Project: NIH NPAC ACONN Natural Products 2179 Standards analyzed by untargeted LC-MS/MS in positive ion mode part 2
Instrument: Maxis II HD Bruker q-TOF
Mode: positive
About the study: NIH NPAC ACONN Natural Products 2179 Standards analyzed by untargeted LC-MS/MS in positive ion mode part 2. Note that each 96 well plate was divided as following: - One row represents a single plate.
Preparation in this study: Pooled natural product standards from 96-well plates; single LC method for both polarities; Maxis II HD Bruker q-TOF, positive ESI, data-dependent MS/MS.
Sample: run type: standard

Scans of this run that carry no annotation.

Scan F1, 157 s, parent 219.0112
99.0007 (5) 132.0617 (7) 140.9958 (6) 141.9896 (7) 143.9310 (8) 143.9851 (47) 152.9692 (8) 158.9540 (16) 159.0070 (100) 177.0199 (6).

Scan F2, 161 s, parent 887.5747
113.0960 (9) 138.1023 (2) 156.1157 (13) 157.1223 (2) 240.1747 (7) 241.1823 (6) 310.2116 (15) 394.2707 (5) 798.5371 (2) 887.5776 (100).

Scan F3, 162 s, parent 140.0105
78.9638 (10) 78.9954 (23) 80.9919 (16) 88.9916 (8) 89.9966 (14) 97.0080 (100) 99.0030 (26) 110.0094 (15) 117.0151 (13) 124.9635 (9).

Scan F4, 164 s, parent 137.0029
77.9868 (18) 86.0026 (16) 86.9922 (67) 87.9967 (6) 95.0099 (100) 95.9988 (97) 97.0034 (9) 104.0141 (33) 116.0076 (11).

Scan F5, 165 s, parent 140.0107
80.9915 (11) 81.9831 (7) 88.9908 (17) 97.0074 (100) 99.0030 (52) 108.9931 (7) 110.0101 (19) 119.0161 (9) 122.9528 (7) 124.9656 (26).

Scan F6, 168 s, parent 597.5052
154.9856 (10) 451.4927 (9) 498.4973 (9) 507.5010 (12) 519.4879 (16) 528.4510 (10) 528.4963 (100) 528.9948 (10) 529.5087 (14) 537.4979 (11).

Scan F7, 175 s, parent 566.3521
107.0482 (8) 229.1602 (17) 274.1804 (7) 275.1713 (7) 276.1645 (10) 290.1745 (12) 291.1830 (7) 292.1926 (10) 548.3409 (14) 566.3509 (100).

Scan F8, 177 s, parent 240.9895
84.9586 (100) 85.9636 (8) 102.9683 (9) 120.9804 (6) 138.9867 (6) 152.9871 (9) 162.9707 (18) 171.0042 (9) 180.9871 (34) 198.9961 (26).

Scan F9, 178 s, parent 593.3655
195.1185 (44) 251.1791 (83) 252.1848 (17) 297.1864 (100) 298.1878 (20) 337.2162 (32) 465.2762 (26) 532.3375 (20) 547.3611 (46) 593.3620 (25).

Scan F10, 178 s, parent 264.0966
129.0682 (63) 134.9786 (76) 142.9506 (46) 145.1016 (59) 152.9911 (100) 158.9500 (41) 171.0028 (81) 181.0993 (56) 183.1184 (52) 233.0825 (41).

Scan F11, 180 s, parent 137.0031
77.9875 (15) 86.0048 (9) 86.9918 (51) 95.0097 (100) 95.9995 (91) 97.0045 (14) 104.0151 (55) 107.9952 (4) 116.0067 (17) 125.0127 (7).

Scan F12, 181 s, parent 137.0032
77.9874 (15) 86.0036 (20) 86.9924 (78) 87.9340 (5) 95.0093 (86) 95.9997 (100) 97.0010 (10) 104.0137 (73) 116.0058 (6) 125.0098 (13).
